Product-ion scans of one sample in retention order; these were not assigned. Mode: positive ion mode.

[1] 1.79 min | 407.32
168.039=8%
189.057=7%
204.059=7%
217.058=13%
243.257=8%
268.726=7%
281.032=8%
334.920=17%
345.028=21%
346.108=16%
347.956=18%
348.981=7%
353.676=11%
361.253=13%
364.087=26%
365.848=13%
379.198=12%
388.410=13%
389.085=100%
390.159=68%
391.421=9%
397.902=29%

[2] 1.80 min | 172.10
69.016=3%
71.931=3%
85.018=7%
88.022=3%
88.942=6%
94.955=7%
95.956=8%
98.000=3%
101.992=3%
109.058=3%
110.043=5%
111.942=10%
112.936=52%
114.004=18%
116.048=3%
125.847=20%
130.000=12%
136.134=4%
141.976=4%
144.086=6%
154.006=100%
154.927=5%

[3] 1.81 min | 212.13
82.012=3%
85.969=3%
95.063=7%
98.127=5%
99.942=26%
108.924=4%
110.069=6%
122.065=2%
125.950=5%
137.084=3%
148.120=6%
150.038=4%
151.975=11%
166.124=21%
166.832=3%
170.030=5%
174.184=4%
176.089=17%
184.109=9%
194.023=100%
194.998=7%
212.134=76%

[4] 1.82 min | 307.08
130.020=27%
160.076=5%
209.144=4%
221.045=5%
228.969=9%
239.089=6%
243.191=7%
245.271=6%
247.074=12%
260.320=8%
261.103=10%
261.899=19%
262.990=6%
265.985=5%
271.014=15%
272.168=11%
275.264=12%
288.263=17%
289.091=100%
290.016=23%
290.811=4%
294.171=5%

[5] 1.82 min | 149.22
87.982=2%
103.120=6%
105.134=12%
107.040=10%
112.873=6%
120.979=67%
130.887=100%
140.061=24%

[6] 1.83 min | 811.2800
388.013=37%
534.917=4%
538.199=14%
588.757=54%
623.960=10%
713.053=36%
718.391=12%
728.829=52%
738.319=77%
764.000=24%
766.698=26%
767.299=61%
775.883=18%
780.749=36%
784.162=25%
784.931=64%
793.113=100%
794.122=12%

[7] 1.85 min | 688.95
255.065=22%
365.131=26%
442.396=35%
450.265=21%
483.046=31%
542.066=44%
571.460=34%
573.904=29%
584.322=23%
596.284=32%
609.086=21%
609.904=21%
627.394=23%
636.894=22%
638.629=27%
639.223=33%
651.699=20%
669.926=31%
670.774=24%
672.020=23%
679.307=31%
680.116=100%

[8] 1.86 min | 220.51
113.112=7%
135.963=6%
141.957=9%
150.017=6%
157.143=5%
159.074=5%
160.044=11%
161.081=6%
163.131=6%
164.168=10%
172.052=5%
174.033=13%
175.056=11%
176.143=9%
177.062=12%
177.971=22%
184.190=5%
192.044=39%
193.012=15%
202.006=100%
202.949=45%
204.186=8%

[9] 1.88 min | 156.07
57.909=7%
60.016=3%
71.069=1%
74.025=2%
82.063=1%
83.990=2%
85.953=2%
95.994=10%
100.078=1%
109.956=22%
110.937=6%
111.988=8%
113.943=98%
114.852=8%
124.085=4%
127.026=1%
127.948=20%
129.100=1%
137.992=100%
138.992=6%

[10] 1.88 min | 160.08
59.995=1%
73.982=3%
87.873=3%
95.873=1%
98.111=2%
99.944=5%
100.893=5%
107.903=2%
108.902=1%
113.986=13%
118.087=27%
118.913=3%
123.948=3%
127.998=2%
131.954=3%
141.954=100%
145.140=2%

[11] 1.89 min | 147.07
87.002=21%
88.110=1%
99.080=3%
101.039=16%
104.987=2%
105.926=14%
111.047=1%
114.989=22%
119.013=4%
120.010=3%
126.923=2%
128.942=100%
129.858=1%

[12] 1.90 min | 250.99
134.136=8%
176.062=7%
179.051=5%
186.169=4%
186.928=7%
190.168=17%
191.195=9%
192.146=5%
204.018=5%
205.088=13%
206.156=12%
208.156=9%
209.915=100%
214.134=4%
215.167=11%
222.111=8%
223.232=12%
228.039=4%
232.176=52%
233.069=70%
234.040=11%
235.068=5%

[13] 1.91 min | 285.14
180.185=5%
191.153=5%
195.108=8%
197.059=14%
200.976=4%
211.004=8%
217.048=5%
221.106=7%
223.162=7%
224.020=4%
225.165=14%
226.029=13%
239.112=53%
240.060=11%
241.094=3%
243.066=8%
248.998=12%
252.110=36%
257.227=8%
267.080=100%
268.019=15%
270.089=86%

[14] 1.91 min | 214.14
83.989=3%
110.990=3%
124.010=5%
125.937=4%
127.969=16%
135.837=5%
140.050=16%
141.037=5%
152.041=4%
153.964=24%
154.958=13%
156.082=15%
157.878=26%
168.021=28%
168.879=3%
169.978=16%
172.171=11%
178.081=6%
182.014=3%
186.036=16%
195.958=100%
212.017=3%

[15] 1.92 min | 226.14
114.027=3%
122.963=4%
128.132=4%
146.055=4%
148.086=5%
150.011=4%
154.123=7%
166.005=34%
179.986=15%
181.161=4%
182.124=16%
184.232=4%
184.958=12%
190.096=15%
190.874=7%
194.192=3%
196.121=4%
198.098=11%
208.002=100%
209.079=51%
211.223=5%
226.136=95%

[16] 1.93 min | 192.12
59.922=24%
71.010=2%
87.031=4%
100.966=13%
103.987=1%
105.066=2%
115.139=2%
116.014=21%
119.059=4%
127.934=1%
133.027=8%
134.026=1%
146.062=100%
149.081=1%
150.105=2%
156.106=5%
160.084=3%
164.159=7%
174.124=80%
175.045=3%

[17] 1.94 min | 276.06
172.108=4%
187.927=8%
197.050=5%
204.149=4%
212.051=7%
214.170=8%
216.152=9%
217.109=5%
218.087=5%
226.241=4%
230.045=30%
231.100=12%
234.213=25%
234.852=21%
239.060=6%
239.730=5%
244.088=32%
247.177=6%
257.211=7%
258.088=100%
259.077=17%
267.202=14%

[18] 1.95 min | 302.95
216.253=2%
223.262=3%
231.176=3%
236.221=3%
239.018=2%
240.235=3%
241.965=7%
243.244=4%
243.959=3%
248.936=4%
256.142=4%
257.010=4%
258.114=5%
259.134=6%
260.156=2%
261.146=2%
261.837=100%
267.052=8%
274.938=3%
279.914=2%
284.013=31%
285.007=33%

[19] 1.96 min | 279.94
149.106=5%
192.239=5%
202.212=6%
204.945=15%
206.212=10%
216.203=15%
219.027=5%
220.075=12%
233.099=15%
234.089=10%
234.971=6%
236.146=9%
238.029=8%
238.902=5%
244.028=5%
245.036=5%
248.106=6%
251.148=7%
252.082=10%
261.006=43%
261.986=100%
263.086=5%

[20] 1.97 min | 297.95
232.888=9%
235.136=10%
236.266=8%
237.248=14%
238.128=31%
239.023=9%
240.202=7%
242.193=9%
251.287=15%
252.003=28%
253.236=15%
254.061=20%
256.921=28%
261.119=7%
262.214=23%
263.110=10%
269.173=8%
270.062=13%
274.858=11%
279.063=89%
280.086=100%
281.029=11%

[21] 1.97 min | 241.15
83.982=8%
96.944=4%
111.002=4%
126.102=7%
127.952=24%
144.108=17%
151.094=6%
155.150=6%
167.893=5%
169.155=4%
181.175=9%
182.192=10%
195.121=18%
196.060=76%
197.165=6%
198.212=5%
199.066=8%
205.072=20%
208.920=4%
213.115=15%
223.042=100%
224.189=12%

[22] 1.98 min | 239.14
83.893=82%
133.145=7%
137.172=3%
141.883=3%
152.081=3%
159.079=6%
160.973=4%
163.053=6%
163.994=5%
166.040=3%
177.204=3%
179.085=16%
180.091=5%
181.038=3%
193.098=23%
194.193=3%
196.974=9%
197.819=8%
203.167=12%
211.075=18%
221.126=100%
222.046=11%

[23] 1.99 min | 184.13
83.906=10%
86.034=3%
97.023=3%
101.955=3%
103.984=3%
110.982=3%
112.014=8%
121.908=3%
124.041=18%
124.855=8%
126.038=4%
129.932=6%
138.026=32%
140.074=11%
141.996=61%
142.898=9%
152.094=8%
155.014=2%
155.893=10%
157.180=2%
165.958=100%
166.917=13%

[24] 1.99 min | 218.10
97.985=4%
126.079=23%
127.031=12%
130.006=21%
140.025=7%
143.852=4%
155.986=4%
158.169=5%
159.009=32%
162.093=4%
167.908=68%
172.158=8%
174.063=8%
176.067=9%
176.979=14%
182.005=16%
183.050=4%
185.983=52%
189.920=22%
198.941=6%
200.010=100%
201.009=8%

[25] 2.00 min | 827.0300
315.319=35%
342.118=52%
523.421=26%
553.675=43%
567.169=39%
622.414=25%
632.229=26%
648.481=25%
666.831=33%
704.727=100%
705.237=30%
709.261=50%
727.397=32%
728.963=42%
736.113=40%
746.560=63%
764.184=55%
782.386=37%
783.298=47%
799.191=54%
806.573=54%
809.011=86%

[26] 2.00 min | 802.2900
414.383=38%
457.282=25%
460.221=32%
467.064=49%
549.181=34%
573.447=39%
584.083=29%
587.639=30%
599.313=34%
616.414=20%
695.091=35%
697.281=18%
703.984=100%
717.865=61%
719.040=45%
746.129=36%
748.911=26%
752.855=90%
762.945=49%
766.227=35%
783.793=98%
784.365=73%

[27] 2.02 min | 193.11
59.930=5%
100.936=7%
111.105=5%
116.131=6%
116.914=16%
125.008=6%
133.889=11%
135.111=6%
137.039=11%
142.957=10%
145.955=70%
147.025=27%
147.837=6%
149.088=13%
150.922=23%
151.937=6%
157.119=5%
164.946=36%
170.800=6%
174.078=27%
174.957=100%
176.041=21%

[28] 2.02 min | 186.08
59.970=3%
85.983=5%
95.036=2%
102.017=3%
108.066=2%
123.007=4%
126.024=34%
127.072=11%
127.947=6%
129.971=2%
137.995=9%
140.052=10%
141.083=5%
141.950=12%
143.979=26%
154.157=4%
156.048=3%
158.063=8%
167.963=100%
168.947=8%
177.151=4%
186.083=9%

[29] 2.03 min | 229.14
69.922=5%
124.030=4%
128.894=11%
139.010=4%
142.130=20%
147.033=13%
156.014=3%
157.067=3%
167.159=2%
169.081=4%
169.893=5%
173.179=3%
182.080=3%
183.086=14%
185.087=4%
187.035=5%
187.937=4%
193.005=9%
201.180=8%
211.074=100%
212.052=7%
214.093=4%

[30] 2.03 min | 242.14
83.969=7%
85.102=5%
140.166=5%
142.042=6%
148.019=33%
152.981=4%
166.062=8%
169.119=4%
171.952=4%
177.999=7%
180.095=5%
182.014=27%
183.185=9%
196.149=28%
196.985=13%
198.018=25%
200.835=21%
206.125=12%
213.188=5%
213.983=5%
224.018=100%
225.113=17%

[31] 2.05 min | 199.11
69.011=7%
71.971=4%
80.918=7%
83.039=11%
95.038=7%
97.094=12%
100.025=3%
107.061=6%
110.028=9%
111.008=5%
121.029=4%
128.024=5%
135.112=3%
139.007=100%
152.981=7%
157.039=6%
157.965=64%
163.115=16%
167.065=4%
181.072=71%
182.004=7%
199.111=76%

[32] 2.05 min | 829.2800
262.323=9%
297.117=12%
415.086=9%
476.315=11%
535.537=15%
583.613=9%
624.949=9%
647.362=9%
648.233=28%
694.969=18%
709.529=9%
717.077=38%
731.197=17%
742.270=30%
749.162=25%
768.789=24%
785.415=61%
792.963=30%
797.215=16%
810.078=48%
811.204=100%
812.206=19%

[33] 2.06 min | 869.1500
395.163=30%
421.142=38%
544.362=28%
586.340=25%
627.763=42%
640.242=33%
669.126=50%
690.539=75%
703.214=46%
708.329=77%
710.876=47%
721.904=42%
756.776=67%
779.360=27%
815.280=29%
824.275=57%
825.097=100%
839.045=68%
850.081=86%
850.626=63%
851.369=67%
859.333=56%

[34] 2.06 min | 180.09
69.094=2%
98.122=3%
107.974=2%
109.993=6%
120.068=8%
122.041=1%
123.082=1%
123.971=21%
125.005=2%
131.167=7%
133.976=17%
136.041=7%
136.951=35%
138.013=25%
139.070=8%
150.076=2%
151.988=34%
157.064=3%
162.042=100%
162.961=26%
165.089=3%
170.791=9%

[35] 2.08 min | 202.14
83.892=9%
97.024=11%
98.995=2%
102.016=4%
125.018=8%
125.983=8%
128.051=3%
129.052=4%
129.861=8%
141.997=100%
142.937=3%
144.083=4%
156.002=6%
156.941=15%
158.126=4%
160.011=6%
160.961=6%
166.090=3%
170.014=6%
173.813=14%
183.968=44%
185.105=4%

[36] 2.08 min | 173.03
94.915=2%
98.970=1%
113.043=1%
113.983=2%
116.123=1%
127.011=2%
129.123=2%
129.937=2%
130.972=1%
131.910=100%
140.867=4%
145.024=3%
149.952=4%
154.976=18%
156.082=2%
163.897=2%

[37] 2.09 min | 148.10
57.956=2%
72.039=2%
75.897=4%
81.899=4%
85.999=3%
87.936=3%
95.096=3%
102.011=20%
103.994=5%
105.052=2%
106.142=6%
112.027=2%
116.004=3%
125.999=7%
129.987=100%
130.843=16%
138.129=1%
139.157=27%
144.864=4%

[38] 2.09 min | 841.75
547.001=25%
576.172=32%
596.750=25%
629.825=36%
637.149=61%
713.208=94%
739.067=49%
755.978=50%
762.011=77%
779.213=100%
780.138=31%
787.695=29%
797.439=75%
801.322=46%
801.920=36%
805.219=28%
809.952=70%
811.375=75%
813.924=25%
823.272=40%
824.235=40%
828.814=85%

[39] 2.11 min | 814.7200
365.334=27%
388.231=24%
506.314=24%
550.144=25%
569.082=22%
578.347=24%
586.149=42%
658.502=41%
685.300=38%
692.714=35%
694.304=65%
713.994=72%
724.820=100%
739.332=23%
742.713=59%
759.918=26%
770.203=29%
771.106=38%
774.270=29%
796.119=60%
797.165=56%
798.314=26%

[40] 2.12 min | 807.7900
281.196=23%
470.746=37%
475.657=30%
479.913=38%
510.141=27%
589.384=56%
592.319=29%
609.147=37%
632.549=34%
650.168=25%
678.312=21%
682.957=100%
731.113=44%
735.256=33%
744.913=48%
758.114=83%
773.331=37%
780.826=51%
789.269=72%
790.250=69%
791.539=48%
798.682=25%

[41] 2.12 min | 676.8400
450.142=12%
531.031=20%
564.113=11%
578.457=21%
579.246=20%
586.309=12%
588.257=17%
589.353=17%
590.524=15%
597.436=14%
614.387=11%
615.334=10%
622.031=11%
624.556=13%
631.354=12%
632.350=13%
633.772=15%
641.321=10%
653.316=10%
657.966=100%
658.945=31%
659.537=34%

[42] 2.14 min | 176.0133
57.974=11%
59.996=9%
88.987=5%
99.027=3%
99.856=2%
115.940=3%
116.942=9%
117.856=3%
129.918=9%
131.095=4%
132.041=3%
134.110=7%
139.130=3%
140.127=11%
144.078=3%
144.968=2%
146.110=3%
147.064=2%
148.091=6%
157.084=26%
158.029=100%
158.947=5%

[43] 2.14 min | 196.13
80.907=4%
119.052=6%
121.875=5%
124.026=9%
125.954=8%
133.983=7%
135.067=7%
135.960=6%
136.991=11%
138.094=3%
149.982=31%
151.039=8%
151.990=8%
152.925=3%
154.050=40%
161.031=5%
163.934=9%
168.068=18%
168.936=4%
178.022=100%
178.937=19%
180.912=17%

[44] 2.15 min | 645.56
408.944=12%
496.185=12%
532.568=14%
539.060=10%
541.190=11%
549.625=12%
555.311=20%
563.617=12%
565.261=10%
566.362=12%
569.318=11%
588.852=14%
593.029=10%
596.974=10%
601.192=20%
602.238=11%
609.078=24%
621.428=11%
627.119=100%
628.199=70%
629.529=14%
635.701=24%

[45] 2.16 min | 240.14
82.041=4%
83.900=100%
84.967=68%
128.144=5%
150.118=12%
152.071=4%
166.145=7%
169.090=4%
170.157=4%
180.165=17%
181.165=5%
181.932=4%
194.153=26%
195.057=7%
195.976=26%
198.104=4%
204.183=5%
208.123=5%
212.206=7%
222.059=87%
223.073=19%
230.909=12%

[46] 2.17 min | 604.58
331.188=5%
357.978=6%
457.705=4%
458.985=5%
476.411=5%
489.193=7%
506.368=5%
522.604=10%
523.942=11%
527.941=10%
543.346=6%
544.046=6%
559.060=6%
560.239=12%
561.204=14%
561.917=5%
568.307=11%
569.295=17%
572.041=5%
586.114=100%
587.173=62%
594.797=8%

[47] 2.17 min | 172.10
69.931=4%
71.994=4%
89.086=7%
89.893=8%
95.003=6%
95.937=11%
98.034=6%
100.024=5%
111.979=14%
112.959=48%
113.988=31%
116.072=12%
125.954=29%
126.978=6%
128.044=5%
130.027=17%
130.894=25%
144.080=13%
145.137=5%
154.062=100%
154.964=32%
163.037=7%

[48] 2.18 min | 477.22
231.171=4%
287.037=4%
295.127=5%
312.971=9%
339.139=10%
357.083=3%
375.150=3%
393.090=11%
411.174=4%
414.312=4%
415.069=4%
417.112=4%
430.981=4%
432.253=3%
433.139=6%
434.179=5%
440.256=4%
441.132=7%
458.226=14%
459.130=100%
460.264=11%
467.312=5%

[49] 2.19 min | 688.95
466.533=18%
468.086=15%
528.834=16%
539.125=17%
573.255=14%
591.316=23%
598.313=12%
598.923=19%
600.156=13%
626.354=16%
628.207=20%
642.143=13%
644.213=14%
645.284=20%
653.143=45%
657.033=19%
666.837=24%
670.189=100%
670.856=21%
671.362=76%
672.148=44%
679.358=37%

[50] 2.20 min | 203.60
85.936=24%
98.981=15%
125.888=33%
143.105=21%
143.968=30%
145.083=27%
157.006=15%
157.946=35%
159.147=26%
159.961=16%
160.942=16%
161.899=24%
167.887=22%
174.227=24%
175.059=34%
176.161=31%
185.015=100%
186.109=97%
187.056=18%
188.103=14%
194.077=27%
195.229=24%

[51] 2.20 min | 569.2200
393.083=12%
436.684=6%
465.214=6%
492.797=7%
496.104=8%
504.966=7%
508.294=8%
523.096=7%
523.810=6%
524.316=11%
525.172=22%
533.038=11%
534.024=9%
537.459=6%
541.802=6%
550.188=32%
551.100=100%
552.097=35%
553.115=5%
557.417=9%
559.144=8%
559.827=11%

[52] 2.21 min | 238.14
148.089=2%
151.936=2%
155.091=2%
160.127=2%
166.030=3%
168.124=2%
175.974=2%
178.101=4%
179.070=2%
179.949=3%
186.133=2%
187.063=3%
192.059=12%
192.898=2%
194.033=22%
196.023=3%
202.245=3%
210.094=7%
219.985=100%
221.016=8%
228.827=7%
229.837=3%

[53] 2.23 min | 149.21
66.987=5%
80.904=6%
93.003=8%
100.090=5%
103.075=10%
104.028=4%
105.087=4%
106.052=12%
106.997=9%
113.114=4%
116.021=3%
119.980=4%
121.072=27%
122.142=9%
125.113=4%
126.115=9%
129.067=7%
130.987=46%
131.968=58%
133.049=3%
140.087=58%
141.143=100%

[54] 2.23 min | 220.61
148.161=7%
159.116=8%
160.050=8%
160.963=10%
162.114=8%
162.926=9%
174.124=11%
174.929=38%
175.970=22%
177.101=24%
177.990=13%
189.960=9%
192.073=22%
193.056=14%
197.062=7%
197.849=16%
201.981=100%
203.028=88%
204.015=12%
205.872=8%
210.863=12%
211.888=29%

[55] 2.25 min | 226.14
99.966=9%
107.962=100%
109.012=6%
110.022=7%
112.123=5%
114.006=14%
124.078=7%
134.013=17%
140.041=11%
148.020=20%
150.074=13%
151.091=6%
164.100=8%
166.080=15%
176.089=11%
180.155=11%
182.040=14%
190.119=7%
194.078=65%
208.074=65%
209.076=9%
211.073=7%

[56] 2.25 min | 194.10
83.995=12%
109.991=4%
133.881=5%
134.895=8%
136.046=6%
137.110=5%
137.950=100%
148.092=30%
149.021=5%
149.938=18%
151.029=7%
151.982=19%
152.967=10%
161.992=27%
162.974=44%
164.050=4%
165.987=23%
171.119=6%
175.969=84%
176.998=41%
179.048=94%
184.864=25%

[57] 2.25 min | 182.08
122.981=1%
135.946=27%
136.979=1%
140.015=3%
150.074=1%
154.048=2%
164.025=21%
164.905=100%

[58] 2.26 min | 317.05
174.130=4%
180.029=16%
186.111=6%
204.231=4%
220.056=5%
237.205=5%
253.147=8%
254.039=8%
255.168=8%
256.132=5%
257.057=11%
271.059=55%
271.979=50%
273.147=16%
281.035=8%
282.973=7%
286.104=9%
289.180=6%
298.199=12%
299.156=100%
300.040=21%
308.318=10%

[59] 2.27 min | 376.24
115.981=17%
158.003=11%
168.960=4%
169.984=14%
184.117=3%
187.076=100%
202.115=6%
246.117=39%
299.155=55%
314.178=5%
316.126=5%
317.064=5%
330.181=7%
331.058=7%
332.151=12%
333.154=7%
340.093=6%
357.012=5%
358.139=74%
359.060=28%
360.005=3%
366.770=3%

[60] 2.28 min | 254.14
109.949=2%
166.056=3%
167.940=2%
179.992=4%
182.141=4%
190.055=3%
192.192=3%
194.028=87%
195.072=100%
196.062=5%
208.003=12%
209.131=6%
210.067=7%
210.997=3%
212.137=7%
218.027=8%
220.015=4%
226.091=4%
235.124=9%
236.058=58%
237.069=49%
244.868=5%

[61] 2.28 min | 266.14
161.038=4%
170.079=3%
176.119=4%
178.046=4%
180.084=6%
189.062=4%
192.074=4%
193.959=8%
201.993=8%
204.070=10%
206.011=23%
207.050=6%
208.022=4%
212.111=4%
220.035=15%
221.036=6%
222.069=19%
230.002=21%
238.037=7%
248.083=100%
249.022=24%
256.954=10%

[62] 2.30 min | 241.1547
69.880=1%
83.867=20%
97.885=3%
126.038=2%
128.029=27%
144.069=16%
150.006=1%
152.030=3%
158.096=2%
166.056=1%
168.078=5%
179.042=2%
181.152=3%
182.096=1%
195.046=6%
196.050=100%
197.094=3%
198.098=1%
205.157=1%
213.163=6%
223.088=28%
224.088=6%

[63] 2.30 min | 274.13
170.069=4%
186.183=5%
188.035=3%
196.028=5%
199.192=4%
200.063=10%
210.195=5%
212.131=4%
213.100=3%
214.105=100%
215.074=5%
219.905=4%
227.996=9%
229.136=4%
229.981=8%
232.117=7%
238.093=12%
246.186=7%
255.198=6%
256.064=88%
257.041=17%
265.176=7%

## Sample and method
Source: Spheciospongia vesparium
Acquired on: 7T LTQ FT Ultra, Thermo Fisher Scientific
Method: reverse phase LC, positive ESI, FT-ICR
Setting: near-shore hard bottom reef
Treatment: exhalent seawater
Material: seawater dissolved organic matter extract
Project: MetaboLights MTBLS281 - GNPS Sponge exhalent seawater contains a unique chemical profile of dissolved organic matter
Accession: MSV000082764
